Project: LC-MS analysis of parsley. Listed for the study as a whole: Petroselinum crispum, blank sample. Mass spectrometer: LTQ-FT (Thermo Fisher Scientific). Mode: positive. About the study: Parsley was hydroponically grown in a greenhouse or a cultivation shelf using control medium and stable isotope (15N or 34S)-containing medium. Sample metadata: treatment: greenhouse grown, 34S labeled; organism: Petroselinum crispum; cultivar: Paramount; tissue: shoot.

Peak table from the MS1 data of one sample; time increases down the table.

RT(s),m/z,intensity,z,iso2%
2447,650.064,2.3e4,-,-
2449,870.471,2.6e4,1,-
2451,581.609,2.8e4,-,-
2453,356.228,3.3e4,-,-
2453,463.218,2.7e4,1,19
2453,345.154,2.1e4,-,-
2453,807.357,2.1e4,1,-
2455,581.630,2.7e4,-,-
2455,526.237,2.3e4,-,-
2455,391.284,2.3e4,-,-
2457,311.170,3.2e4,1,-
2457,607.203,2.4e4,-,-
2459,581.646,3.4e4,-,-
2459,635.349,2.7e4,1,-
2459,526.251,2.5e4,-,-
2459,613.959,2.2e4,-,-
2461,473.296,4.4e4,1,-
2461,581.617,3.1e4,-,-
2461,680.407,2.9e4,1,-
2461,569.281,2.8e4,-,-
2461,348.202,2.7e4,-,-
2463,383.210,9.2e4,1,-
2463,439.176,8.7e4,1,-
2463,423.202,5.7e4,1,-
2463,526.226,3.1e4,1,-
2463,650.040,2.7e4,-,-
2463,613.928,2.4e4,-,-
2463,1381.288,2.2e4,-,-
2463,690.665,2.1e4,-,-
2467,473.259,9.4e4,1,-
2467,498.255,4.0e4,1,-
2467,524.234,3.4e4,-,-
2467,726.413,2.2e4,-,-
2469,631.260,7.0e4,1,8
2469,518.317,6.6e4,1,-
2469,511.215,6.3e4,1,-
2471,511.239,5.0e4,1,-
2471,538.286,2.3e4,1,-
2473,528.265,4.2e4,1,-
2473,526.207,2.3e4,-,-
2473,581.597,2.3e4,-,-
2473,453.233,2.1e4,-,-
2475,697.162,2.5e4,1,-
2477,486.291,2.9e4,1,-
2477,615.265,2.2e4,-,-
2479,756.405,9.9e4,1,9
2479,340.103,4.1e4,-,-
2479,340.160,3.2e4,1,-
2479,506.166,2.9e4,1,-
2479,551.213,2.8e4,1,-
2481,699.250,2.9e4,1,-
2483,566.281,4.3e4,-,-
2483,521.260,3.2e4,1,-
2483,717.261,2.8e4,1,-
2483,642.240,2.8e4,1,-
2483,734.287,2.1e4,1,-
2485,548.365,6.2e4,1,-
2485,616.260,5.3e4,1,-
2485,607.203,4.5e4,1,12
2485,581.589,2.2e4,-,-
2487,541.262,3.7e4,1,-
2487,395.097,3.3e4,1,-
2487,419.170,3.3e4,1,-
2487,492.244,2.2e4,1,-
2489,595.239,2.4e4,1,-
2491,843.220,7.4e4,1,11
2491,846.304,4.0e4,1,-
2491,450.197,3.9e4,1,-
2491,638.396,2.8e4,1,-
2491,506.187,2.5e4,1,-
2491,410.202,2.5e4,-,-
2493,608.219,7.5e4,1,-
2493,783.162,6.3e4,1,-
2493,379.173,4.7e4,1,-
2493,460.275,4.4e4,-,-
2493,650.046,3.0e4,-,-
2495,386.275,8.4e4,1,-
2495,436.218,7.8e4,1,-
2495,526.229,3.5e4,-,-
2495,344.134,2.9e4,-,-
2495,441.233,2.8e4,1,-
2495,613.932,2.5e4,-,-
2495,480.471,2.3e4,-,-
2495,850.371,2.2e4,1,-
2495,437.165,2.2e4,-,-
2497,526.221,2.9e4,-,-
2497,736.708,2.3e4,-,-
2499,581.611,3.0e4,-,-
2499,813.245,3.0e4,1,-
2499,896.413,2.8e4,1,-
2499,613.923,2.3e4,-,-
2499,609.276,2.1e4,1,-
2501,385.186,8.7e4,1,-
2503,397.189,7.1e4,1,-
2503,453.155,6.4e4,1,10
2503,295.102,4.0e4,-,-
2503,437.181,3.6e4,-,-
2503,942.456,3.0e4,1,-
2505,530.187,8.9e4,1,-
2505,495.150,7.0e4,1,-
2505,445.207,2.6e4,-,-
2505,379.178,2.5e4,-,-
2507,459.280,4.8e4,1,-
2507,326.181,2.8e4,-,-
2507,425.144,2.5e4,1,-
2507,650.323,2.4e4,1,-
2509,339.092,2.9e4,1,-
2509,183.086,2.4e4,-,-
2509,511.239,2.4e4,1,-
2509,482.166,2.1e4,-,-
2511,339.107,6.0e4,1,-
2511,465.139,4.2e4,1,-
2511,552.229,2.7e4,1,-
2513,506.166,3.7e4,1,-
2513,612.250,3.2e4,-,-
2513,498.255,2.5e4,-,-
2515,363.180,5.5e4,1,-
2515,350.217,5.0e4,1,-
2515,547.239,3.3e4,1,-
2515,492.208,3.3e4,1,-
2515,492.244,2.2e4,-,-
2517,542.260,9.7e4,1,-
2517,347.170,4.9e4,1,-
2517,800.431,3.7e4,-,-
2517,693.334,3.0e4,1,-
2519,484.276,6.0e4,1,-
2519,647.219,4.9e4,1,-
2519,526.237,2.9e4,-,-
2521,412.218,6.4e4,1,-
2521,538.286,3.8e4,-,-
2521,418.247,2.3e4,-,-
2521,521.129,2.3e4,-,-
2523,432.150,4.2e4,1,-
2523,467.249,2.6e4,1,-
2524,483.203,1.1e5,1,-
2524,387.201,7.1e4,1,-
2524,463.269,4.0e4,-,-
2524,427.236,3.9e4,1,-
2524,467.229,3.9e4,1,-
2524,650.063,2.9e4,-,-
2524,526.257,2.5e4,-,-
2524,613.949,2.4e4,-,-
2524,736.734,2.1e4,-,-
2526,550.140,7.2e4,1,-
2526,463.218,5.9e4,1,19
2526,464.213,5.3e4,1,-
2526,517.286,4.8e4,1,-
2526,548.144,4.2e4,1,-
2526,787.267,3.2e4,1,-
2526,555.242,2.8e4,1,-
2526,413.144,2.7e4,-,-
2526,581.651,2.4e4,-,-
2528,581.638,3.3e4,-,-
2528,562.344,3.1e4,1,-
2528,526.248,2.9e4,-,-
2528,445.207,2.6e4,-,-
2528,295.102,2.4e4,-,-
2528,480.488,2.2e4,-,-
2530,509.177,3.8e4,1,-
2530,545.224,2.9e4,1,11
2530,274.129,2.6e4,-,-
2532,625.307,2.5e4,1,-
2534,465.233,8.7e4,1,-
2534,447.223,4.4e4,1,-
2534,347.134,4.4e4,-,-
2534,581.614,2.4e4,-,-
2534,399.165,2.3e4,1,-
2534,285.170,2.2e4,-,-
2536,541.322,3.4e4,1,-
2536,526.225,2.4e4,-,-
2536,509.223,2.2e4,1,-
2538,564.346,2.4e4,1,-
2540,350.217,9.6e4,-,-
2540,547.333,7.8e4,1,-
2540,547.239,6.6e4,1,-
2540,512.234,5.4e4,1,-
2540,592.391,3.6e4,1,-
2540,434.202,3.6e4,1,-
2540,585.289,2.9e4,1,-
2540,650.067,2.6e4,-,-
2542,442.171,3.7e4,1,-
2544,542.245,6.6e4,1,-
2544,393.152,4.5e4,1,-
2544,363.165,4.4e4,1,-
2544,352.160,4.1e4,-,-
2546,581.625,3.5e4,-,-
2546,650.057,3.5e4,-,-
2546,551.213,3.4e4,1,-
2546,526.240,3.3e4,-,-
2546,586.250,2.5e4,-,-
2548,355.196,1.0e5,1,-
2548,400.254,7.9e4,1,-
2548,281.138,5.5e4,-,-
2548,455.249,3.1e4,1,-
2548,472.275,3.1e4,-,-
2548,804.329,2.9e4,-,-
2548,443.191,2.8e4,-,-
2548,461.202,2.5e4,-,-
2550,765.225,5.8e4,1,-
2550,581.637,3.8e4,-,-
